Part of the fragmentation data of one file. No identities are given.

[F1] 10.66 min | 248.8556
mz[248.856] = 10000
mz[168.930] = 144
